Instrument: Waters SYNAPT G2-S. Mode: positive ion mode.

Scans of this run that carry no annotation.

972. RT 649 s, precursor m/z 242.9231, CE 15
115.996:58.3,
117.066:58.3,
133.853:64.6,
139.946:60.4,
144.025:64.6,
148.965:83.3,
153.955:85.4,
165.113:72.9,
178.817:93.8,
184.150:60.4,
185.104:81.2,
201.820:60.4,
219.964:64.6,
224.190:100.0

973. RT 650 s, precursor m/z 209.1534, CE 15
111.078:50.0,
116.013:90.0,
139.035:57.5,
152.063:50.0,
165.071:100.0,
170.092:42.5,
197.109:55.0

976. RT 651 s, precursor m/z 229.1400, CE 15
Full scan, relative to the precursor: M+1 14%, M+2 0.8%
148.186:25.6,
202.118:16.7,
202.163:18.9,
204.961:25.6,
213.120:34.5,
220.095:17.8,
220.143:15.6,
229.143:100.0

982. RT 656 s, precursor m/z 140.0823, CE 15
103.777:100.0,
122.069:87.2,
122.073:92.8,
134.721:63.3

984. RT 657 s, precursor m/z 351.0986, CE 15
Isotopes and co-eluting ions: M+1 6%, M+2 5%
156.804:60.0,
216.837:96.0,
237.835:100.0,
261.125:88.0,
311.132:60.0

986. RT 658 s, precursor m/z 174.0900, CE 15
101.947:54.8,
108.054:50.0,
111.099:47.6,
120.067:100.0,
126.142:57.1,
132.079:50.0,
135.161:66.0,
135.866:75.8,
140.014:47.6,
147.949:90.5,
150.882:47.6,
164.107:61.9,
171.854:76.2,
171.874:50.0

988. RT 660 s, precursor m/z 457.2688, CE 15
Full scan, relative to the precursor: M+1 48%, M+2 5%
141.905:42.8,
165.932:33.9,
179.978:35.7,
184.887:100.0,
230.283:37.5,
281.172:50.0,
335.021:53.6,
335.952:75.0,
349.728:57.1,
388.151:50.0,
393.128:35.7,
398.480:37.5,
404.892:44.7,
429.920:35.7

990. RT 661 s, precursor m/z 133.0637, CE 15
103.107:48.3,
105.096:96.5,
117.936:51.7,
118.100:55.2,
119.156:51.7,
123.873:55.2,
127.912:93.1,
128.029:100.0

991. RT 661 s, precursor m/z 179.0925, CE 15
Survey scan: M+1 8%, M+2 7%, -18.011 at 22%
120.056:88.9,
123.054:83.3,
164.037:100.0

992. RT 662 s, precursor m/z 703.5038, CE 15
134.857:85.4,
135.162:54.5,
146.094:74.6,
163.034:48.9,
284.262:45.5,
334.194:63.6,
367.667:56.3,
425.691:63.6,
451.761:100.0,
611.056:60.0,
670.452:52.7,
673.199:54.5,
683.891:54.5,
696.198:63.6

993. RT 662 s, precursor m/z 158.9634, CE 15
145.050:72.7,
145.168:100.0

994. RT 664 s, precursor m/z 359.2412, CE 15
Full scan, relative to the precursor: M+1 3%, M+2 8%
149.059:64.7,
173.053:44.1,
193.087:47.1,
238.806:50.0,
274.154:76.5,
298.093:47.1,
312.083:55.9,
315.269:100.0,
327.972:44.1,
359.243:61.8

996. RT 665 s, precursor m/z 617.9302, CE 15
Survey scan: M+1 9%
129.911:89.1,
135.035:81.8,
152.027:70.9,
193.238:78.2,
271.932:89.1,
279.701:76.4,
386.814:72.7,
406.126:83.6,
419.221:87.3,
439.123:92.7,
535.119:74.6,
563.332:80.0,
587.772:87.3,
604.259:100.0

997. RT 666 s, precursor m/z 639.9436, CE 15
200.867:53.3,
201.929:56.7,
245.086:53.3,
254.724:85.0,
264.319:58.3,
461.198:100.0,
480.751:76.7,
481.860:61.7,
489.389:70.0,
507.260:70.0,
509.249:71.7,
511.791:63.3,
565.595:83.3,
580.387:68.3

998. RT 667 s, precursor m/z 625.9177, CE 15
298.034:79.4,
313.088:70.6,
323.260:55.9,
329.877:70.6,
357.843:61.8,
366.799:55.9,
382.657:82.4,
409.721:55.9,
433.226:73.5,
458.183:100.0,
481.079:64.7,
504.069:88.2,
550.026:70.6,
608.742:70.6

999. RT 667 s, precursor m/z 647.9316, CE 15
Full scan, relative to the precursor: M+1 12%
116.034:36.5,
148.934:61.9,
242.922:36.5,
391.431:65.1,
423.074:38.1,
464.387:38.1,
498.938:58.7,
529.382:34.9,
603.587:39.7,
609.769:54.0,
614.865:52.4,
620.898:65.1,
623.618:38.1,
633.796:100.0

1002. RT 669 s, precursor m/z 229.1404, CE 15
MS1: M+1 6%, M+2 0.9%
114.027:45.5,
119.086:100.0,
138.075:42.4,
150.984:69.7,
161.111:78.8,
178.097:97.0,
226.053:97.0

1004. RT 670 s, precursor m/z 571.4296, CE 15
112.896:49.1,
121.040:44.1,
192.983:25.4,
204.175:42.4,
218.914:30.5,
229.148:100.0,
242.922:44.1,
244.975:33.9,
368.774:32.2,
369.406:30.5,
467.946:28.8,
469.391:32.2,
492.666:30.5,
513.370:25.4

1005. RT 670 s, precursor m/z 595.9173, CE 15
149.109:29.2,
185.129:64.6,
200.862:41.4,
315.036:66.7,
368.726:100.0,
459.988:68.8,
479.081:33.3,
495.434:43.8

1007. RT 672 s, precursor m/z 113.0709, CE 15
102.240:25.9,
103.071:38.3,
103.214:100.0,
111.173:37.1

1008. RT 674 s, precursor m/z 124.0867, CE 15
124.076:78.4,
124.087:100.0

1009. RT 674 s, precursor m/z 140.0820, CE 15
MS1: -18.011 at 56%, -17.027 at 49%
112.986:100.0,
123.994:60.0

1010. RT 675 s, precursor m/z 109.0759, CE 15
109.074:100.0

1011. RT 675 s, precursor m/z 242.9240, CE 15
109.066:78.3,
145.063:87.0,
158.084:100.0,
159.099:91.3

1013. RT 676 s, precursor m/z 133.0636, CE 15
103.001:100.0,
105.034:37.2,
116.053:60.4,
118.847:37.2,
127.952:44.2

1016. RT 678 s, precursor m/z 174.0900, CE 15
133.065:58.9,
141.068:100.0,
159.097:53.0,
159.106:70.7,
174.090:56.0

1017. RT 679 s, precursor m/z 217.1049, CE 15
119.084:95.6,
132.075:46.7,
132.952:51.1,
133.001:33.3,
137.068:33.3,
149.083:51.1,
156.097:100.0,
161.095:48.9,
176.142:46.7

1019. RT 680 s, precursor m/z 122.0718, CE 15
114.055:75.0,
114.855:47.7,
116.126:68.2,
116.975:100.0,
122.069:56.8

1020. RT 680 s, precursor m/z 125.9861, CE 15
102.272:100.0,
112.168:100.0

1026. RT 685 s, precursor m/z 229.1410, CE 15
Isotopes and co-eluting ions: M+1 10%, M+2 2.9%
100.983:100.0,
120.971:54.2,
123.996:73.5,
133.028:58.0,
173.049:65.8,
202.120:54.2,
224.106:85.1,
229.139:73.5
